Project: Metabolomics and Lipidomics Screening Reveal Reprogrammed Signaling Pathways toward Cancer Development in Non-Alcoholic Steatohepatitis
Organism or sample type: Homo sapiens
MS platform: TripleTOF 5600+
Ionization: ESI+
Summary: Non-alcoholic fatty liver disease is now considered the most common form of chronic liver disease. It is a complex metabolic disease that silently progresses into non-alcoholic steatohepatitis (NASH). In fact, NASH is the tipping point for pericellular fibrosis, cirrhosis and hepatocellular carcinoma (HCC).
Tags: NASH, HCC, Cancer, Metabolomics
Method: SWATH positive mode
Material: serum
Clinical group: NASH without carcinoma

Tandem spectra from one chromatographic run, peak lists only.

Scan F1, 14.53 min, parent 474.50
472.302 32
466.292 14
456.328 18
450.321 29
445.117 39
433.306 16
432.311 33
429.091 28
425.135 41
416.308 14
415.300 52
414.299 100
369.122 13
341.019 39
339.264 13
271.242 19
184.074 13
147.065 14

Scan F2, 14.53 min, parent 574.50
571.307 9
569.282 11
565.351 8
559.315 8
559.203 11
555.273 12
554.265 10
551.276 9
510.275 9
469.248 8
468.246 30
466.232 15
425.135 18
365.318 14
304.170 23
303.169 100
301.153 21
180.100 47

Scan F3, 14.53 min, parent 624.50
616.311 34
615.309 99
613.312 32
613.171 28
612.184 63
611.282 37
611.181 62
610.186 94
601.293 48
559.362 29
425.133 48
399.325 56
383.331 36
365.321 42
356.066 30
355.069 100
341.125 41
329.125 45

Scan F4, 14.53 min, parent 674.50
671.427 9
663.318 12
661.251 9
657.369 9
657.294 9
655.267 16
653.347 13
653.279 8
652.362 24
651.350 51
425.138 17
409.163 18
304.215 9
303.221 21
302.216 100
285.190 38
207.173 13
165.165 11

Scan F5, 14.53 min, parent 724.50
721.324 23
718.209 31
717.336 24
717.218 37
715.307 21
709.375 20
708.408 21
707.421 25
707.347 29
703.350 39
703.188 25
702.340 29
702.253 24
701.241 35
645.327 20
425.143 100
416.214 23
409.165 49

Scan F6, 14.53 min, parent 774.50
758.567 2
411.169 6
410.166 33
409.161 100
406.212 2
405.211 10
404.206 32
389.185 4
388.184 19
387.180 66
369.168 2
281.101 2
268.124 1
267.122 7
147.065 2
121.065 3
120.082 2
105.070 4

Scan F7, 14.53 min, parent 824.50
813.303 1
812.314 3
811.308 5
428.139 9
427.138 35
426.140 77
425.133 100
423.785 1

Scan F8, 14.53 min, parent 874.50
857.456 18
853.145 19
815.422 23
740.358 16
703.351 20
702.332 40
556.273 16
425.136 34
417.219 22
416.211 100
409.156 26
398.184 30
270.143 21
248.121 29
147.074 26
136.074 47
120.079 53
86.095 19

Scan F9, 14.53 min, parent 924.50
922.139 39
921.864 28
919.865 33
916.727 22
815.431 27
703.350 25
702.344 58
684.338 21
544.272 24
526.259 21
425.136 26
417.216 34
416.213 100
398.196 38
248.123 49
147.075 27
136.076 50
120.081 52

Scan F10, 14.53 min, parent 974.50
971.381 16
971.076 18
970.115 15
815.429 20
703.348 16
702.342 46
684.319 16
645.322 20
556.270 16
544.258 16
417.210 29
416.211 100
398.203 20
288.151 17
248.123 35
147.075 24
136.073 28
120.079 38

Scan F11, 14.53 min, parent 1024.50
1020.533 11
944.480 16
816.425 13
815.414 20
703.339 21
702.341 45
684.328 18
645.307 19
556.274 15
417.217 28
416.213 100
398.198 24
288.151 24
270.144 14
248.124 27
147.076 16
136.074 16
120.080 25

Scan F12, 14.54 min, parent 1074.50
944.468 11
815.413 12
703.337 23
702.342 51
684.334 12
645.319 20
574.283 11
556.267 12
544.270 12
417.214 30
416.214 100
398.201 20
288.153 24
270.143 13
248.122 27
147.076 18
120.078 15

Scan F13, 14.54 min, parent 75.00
73.068 2
72.048 5
70.064 5
69.048 5
65.039 3
61.029 8
60.079 5
60.048 17
59.049 100
58.865 14
58.066 5
56.047 4
55.054 3
53.036 12
53.002 10
51.023 3
50.014 7

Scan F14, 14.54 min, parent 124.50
122.094 16
121.030 34
118.084 100
115.050 13
109.073 14
109.012 19
100.070 17
93.032 17
91.052 19
79.055 20
77.038 26
73.063 13
72.080 14
65.038 26
59.070 25
59.047 62
58.064 34
51.021 19

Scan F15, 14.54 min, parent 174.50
171.147 30
170.101 23
165.128 20
163.128 19
163.039 36
162.105 31
161.099 24
159.163 19
159.082 22
158.153 100
153.132 18
149.024 61
135.112 26
135.046 26
133.064 18
102.090 18
84.958 36
73.064 22

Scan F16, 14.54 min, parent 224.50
220.184 27
217.106 19
205.158 100
195.135 26
177.129 26
175.148 19
165.061 28
163.143 21
159.066 46
158.028 19
153.131 18
150.027 22
149.023 84
133.098 23
131.083 19
129.068 28
91.055 21
77.040 27

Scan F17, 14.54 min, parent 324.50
320.294 22
318.287 41
315.346 22
315.169 13
314.340 98
314.185 19
302.214 24
300.329 16
293.209 19
292.210 12
291.183 15
285.192 26
207.098 13
199.168 12
165.163 12
163.040 14
113.060 100
112.896 22

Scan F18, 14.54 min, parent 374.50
369.169 4
355.062 2
281.099 3
267.120 7
149.022 2
147.064 7
129.054 6
127.038 1
122.066 3
121.064 27
119.048 6
113.059 2
111.043 2
106.072 15
105.068 100
103.055 1
93.070 3
69.033 3

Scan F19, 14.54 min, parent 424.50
410.164 8
409.162 30
404.207 10
389.189 9
388.184 29
387.179 38
281.102 8
268.127 9
267.123 28
147.065 23
129.054 18
122.067 9
121.063 100
119.048 6
111.043 6
106.072 14
105.068 62
69.032 9

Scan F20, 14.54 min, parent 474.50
472.307 22
450.321 28
446.123 18
445.118 30
433.315 12
432.310 34
429.088 21
425.136 51
415.306 58
414.302 100
369.121 13
341.016 34
339.271 12
321.255 13
295.101 12
271.240 23
221.081 13
184.074 16

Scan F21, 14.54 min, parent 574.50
571.318 9
564.196 8
561.317 10
559.361 7
559.291 8
559.207 14
527.352 7
468.241 34
466.232 17
426.141 12
425.136 26
365.319 8
355.274 8
343.164 8
304.171 19
303.170 100
301.153 31
180.100 48

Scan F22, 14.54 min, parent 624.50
615.320 54
613.386 26
612.187 37
611.278 21
611.183 64
610.182 100
602.160 18
559.364 32
425.139 37
399.326 39
383.336 24
365.323 26
357.068 19
356.076 19
355.072 70
341.127 35
329.127 36
221.086 17

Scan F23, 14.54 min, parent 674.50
657.350 9
656.330 10
655.358 9
655.284 14
653.352 16
652.358 20
651.350 59
632.280 13
429.089 14
425.134 18
409.168 15
355.070 10
304.214 9
303.216 24
302.217 100
285.190 35
207.176 10
165.163 12

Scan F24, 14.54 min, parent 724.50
721.468 24
721.341 26
721.189 31
718.217 45
717.342 30
717.216 65
716.375 26
715.330 23
709.377 35
709.251 22
708.424 32
706.377 23
703.360 27
702.335 58
701.358 45
426.137 32
425.135 100
409.154 34

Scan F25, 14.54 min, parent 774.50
758.566 2
425.135 2
411.168 6
410.164 25
409.160 100
407.865 1
406.211 2
405.211 12
404.206 34
389.184 2
388.183 20
387.180 66
369.163 1
281.100 2
267.121 6
147.064 1
121.062 3
105.068 4

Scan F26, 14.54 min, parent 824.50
813.315 1
812.311 3
811.312 5
428.139 6
427.136 29
426.139 57
425.133 100
423.786 1

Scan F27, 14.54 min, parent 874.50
872.629 18
872.061 19
861.352 19
854.424 20
815.432 21
702.343 58
684.323 24
556.277 20
425.137 80
416.213 100
409.162 26
398.201 26
288.154 22
248.122 34
147.075 24
136.075 48
120.080 71
86.097 25

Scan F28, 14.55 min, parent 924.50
922.012 18
917.797 18
912.473 16
797.401 18
702.342 36
684.334 20
556.266 21
425.132 19
417.213 20
416.212 100
398.203 21
288.156 20
248.125 31
147.075 26
136.076 43
130.048 16
120.080 55
86.096 21

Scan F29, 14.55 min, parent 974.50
972.950 21
970.878 17
968.893 17
968.527 24
944.476 18
815.427 21
703.351 22
702.347 51
684.332 28
645.318 18
556.277 22
417.216 28
416.215 100
398.198 34
248.122 32
147.076 27
136.076 33
120.079 38

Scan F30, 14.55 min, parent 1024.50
1022.868 14
1020.565 18
944.458 13
815.419 20
703.341 15
702.337 56
684.321 14
556.267 15
544.268 13
417.213 27
416.210 100
398.200 25
288.153 16
270.140 12
248.122 33
147.074 27
136.074 18
120.079 25

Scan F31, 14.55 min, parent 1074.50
815.415 16
703.348 18
702.342 47
684.331 14
645.324 16
556.270 21
417.217 27
416.213 100
398.201 21
288.153 25
270.145 13
248.124 31
147.075 20
136.074 12
120.078 16

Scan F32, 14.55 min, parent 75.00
72.083 4
70.064 2
69.044 7
65.038 2
61.038 13
61.026 2
60.080 9
60.050 9
59.050 100
56.052 2
55.057 8
53.037 4
53.002 12
51.023 3

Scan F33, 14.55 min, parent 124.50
121.031 39
118.088 100
114.091 17
109.011 16
106.071 14
105.070 15
103.049 16
93.070 17
91.053 25
79.053 19
77.039 37
73.067 18
72.083 24
65.038 51
59.076 18
59.049 43
58.065 71
53.039 20

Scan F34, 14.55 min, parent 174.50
170.098 35
163.080 23
163.042 32
159.086 25
158.154 100
156.095 18
154.131 18
152.144 22
150.025 37
149.025 78
143.085 21
135.045 38
133.064 27
121.102 25
84.959 22
81.069 27
77.038 28
73.067 43

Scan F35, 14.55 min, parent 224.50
220.177 21
208.167 13
207.165 21
205.156 100
202.090 16
195.134 13
191.108 13
175.146 16
171.109 17
159.067 33
149.023 71
145.098 23
140.998 14
133.099 15
129.069 20
117.074 15
91.052 14
69.069 17

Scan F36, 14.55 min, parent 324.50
321.284 19
320.297 17
319.276 18
318.286 22
316.347 18
315.342 16
315.146 13
314.340 81
312.323 12
311.205 12
285.186 14
177.108 12
171.135 17
165.165 21
163.042 13
133.096 22
113.060 100
112.897 20

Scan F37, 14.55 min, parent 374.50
370.175 2
369.168 3
281.100 2
267.120 5
149.020 2
147.064 6
129.053 6
122.068 3
121.063 28
119.048 7
113.059 2
111.043 2
106.071 22
105.067 100
103.053 2
93.068 4
79.053 2
69.032 4

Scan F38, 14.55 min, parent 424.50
414.300 8
410.167 15
409.161 49
404.208 11
389.187 18
388.185 50
387.179 45
281.101 9
268.125 11
267.121 35
147.064 27
129.053 23
122.066 14
121.063 100
111.043 7
106.072 16
105.068 71
69.033 11

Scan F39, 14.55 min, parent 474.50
472.301 27
466.308 16
465.272 13
456.325 12
450.318 22
447.113 14
445.119 28
433.318 16
432.313 30
429.089 24
425.137 38
415.301 32
414.299 100
341.016 30
339.268 13
295.104 13
271.241 19
221.081 15

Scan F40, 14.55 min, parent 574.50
571.278 10
569.293 11
567.294 13
557.265 10
469.242 9
468.249 25
466.230 21
426.138 9
425.133 36
365.319 10
351.287 9
344.171 11
343.163 15
304.169 16
303.168 100
302.157 10
301.152 38
180.101 65

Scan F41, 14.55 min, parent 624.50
616.330 19
615.303 53
613.403 21
612.313 20
612.184 31
611.185 56
610.176 100
601.299 28
425.131 26
400.330 18
399.321 35
383.329 25
365.325 27
356.073 19
355.072 66
341.123 24
329.126 26
281.050 18

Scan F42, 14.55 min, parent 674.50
672.442 11
671.329 12
663.258 15
661.265 14
657.343 13
655.291 13
653.359 14
652.350 13
651.353 47
429.088 16
425.142 14
409.166 16
341.017 12
303.219 20
302.215 100
286.189 12
285.188 43
165.162 13

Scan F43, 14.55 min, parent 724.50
721.362 11
717.481 10
717.349 18
717.206 27
715.332 16
713.331 19
708.331 13
707.370 10
705.342 21
702.325 15
701.365 12
681.271 16
427.138 19
426.136 23
425.132 100
416.215 11
410.175 13
409.166 26

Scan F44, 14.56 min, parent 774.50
759.242 2
758.573 2
425.130 3
411.166 6
410.164 36
409.160 100
406.211 2
405.208 12
404.205 36
389.179 6
388.184 35
387.178 73
369.164 2
281.101 2
267.121 9
147.064 3
121.063 4
105.068 6

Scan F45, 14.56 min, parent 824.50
813.310 2
812.309 3
811.306 7
428.138 6
427.138 33
426.140 63
425.133 100
423.783 1

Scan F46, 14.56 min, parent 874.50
860.448 20
854.246 21
798.385 23
702.344 67
426.139 20
425.136 50
417.211 34
416.213 98
409.162 32
398.192 27
288.151 23
270.143 25
248.122 48
147.077 30
136.076 60
129.102 22
120.080 100
86.096 35

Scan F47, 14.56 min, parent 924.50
922.095 16
921.962 16
911.014 15
815.423 25
703.351 22
702.343 53
684.327 36
556.269 18
425.135 18
417.212 29
416.214 100
398.200 36
288.153 16
248.123 35
147.075 30
136.076 40
120.080 50
86.097 19

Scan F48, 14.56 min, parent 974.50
972.388 16
970.985 25
968.936 17
968.496 16
967.648 17
815.408 19
703.345 24
702.336 58
684.325 19
417.215 26
416.213 100
398.198 25
288.152 28
270.144 20
248.123 37
147.074 25
136.074 32
120.079 40

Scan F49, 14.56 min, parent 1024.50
816.418 13
815.418 20
703.333 20
702.340 51
684.321 20
645.315 15
574.286 11
556.268 14
544.262 14
417.216 27
416.212 100
398.197 25
288.152 19
270.140 15
248.123 30
147.075 25
136.074 18
120.079 25

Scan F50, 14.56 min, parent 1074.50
944.460 20
815.415 22
703.332 24
702.337 57
684.332 22
645.316 13
556.269 14
544.266 16
417.214 29
416.213 100
398.203 19
288.153 22
270.141 15
248.121 26
147.075 21
136.073 13
120.079 17

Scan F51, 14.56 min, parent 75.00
73.062 1
72.042 1
70.065 3
69.044 12
67.055 2
65.044 1
65.034 3
61.036 11
60.077 4
60.046 7
59.048 100
57.032 4
56.048 4
55.053 2
53.038 6
53.001 24
51.024 10
50.015 8

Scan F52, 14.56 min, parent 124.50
122.094 22
122.065 10
121.026 13
119.088 15
118.084 100
106.066 10
105.066 29
103.051 10
91.052 12
79.055 11
77.038 27
73.063 13
72.078 10
65.037 32
59.071 20
59.048 49
58.063 52
51.022 11

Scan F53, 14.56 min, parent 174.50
172.164 36
171.144 53
170.100 44
169.081 37
163.037 55
158.152 80
158.094 48
149.020 100
135.092 34
135.042 50
128.061 48
119.051 30
117.064 40
115.053 34
93.058 30
91.053 47
77.038 46
73.064 33

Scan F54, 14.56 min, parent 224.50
220.180 50
219.172 17
214.093 24
213.149 20
211.165 21
207.167 25
205.158 100
195.084 16
175.150 17
165.057 20
159.066 21
149.022 75
147.114 21
135.077 18
129.065 29
95.083 19
93.067 18
91.053 16

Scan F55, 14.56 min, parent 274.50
271.246 4
270.280 3
259.202 3
256.298 9
237.152 3
205.085 8
201.045 7
171.137 7
150.026 8
149.023 100
147.064 3
129.054 3
121.063 13
121.028 5
119.046 3
93.069 4
69.031 4
57.068 3

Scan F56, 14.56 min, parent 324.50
321.258 13
318.292 15
315.346 18
315.163 15
314.341 83
312.327 22
302.216 14
283.151 21
271.174 19
253.228 24
240.236 18
171.138 16
133.087 15
114.893 13
113.060 100
112.897 25
91.053 13
85.030 13

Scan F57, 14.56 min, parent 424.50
410.166 10
409.161 36
404.205 9
389.185 12
388.182 28
387.177 37
281.100 7
268.125 9
267.121 31
147.064 22
129.053 19
122.066 16
121.062 100
119.048 7
111.042 7
106.071 15
105.067 56
69.032 9

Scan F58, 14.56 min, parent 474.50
472.303 17
462.158 17
456.329 16
450.322 38
445.120 31
433.312 14
432.304 32
430.079 13
429.084 26
425.134 33
415.301 51
414.298 100
369.115 14
341.018 40
271.240 17
221.082 12
215.177 15
147.065 13

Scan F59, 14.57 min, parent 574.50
567.252 12
564.348 17
559.351 12
559.212 16
558.435 10
557.478 13
469.246 20
468.247 34
466.238 30
425.140 35
365.315 18
344.177 10
343.166 12
304.174 29
303.170 100
302.162 14
301.152 59
180.101 62

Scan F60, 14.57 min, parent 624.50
615.312 53
613.299 26
613.181 27
612.175 39
611.277 24
611.185 61
610.177 100
606.294 29
601.290 28
559.360 29
425.131 23
399.322 34
365.321 43
356.070 29
355.068 76
341.125 23
329.124 29
221.081 32
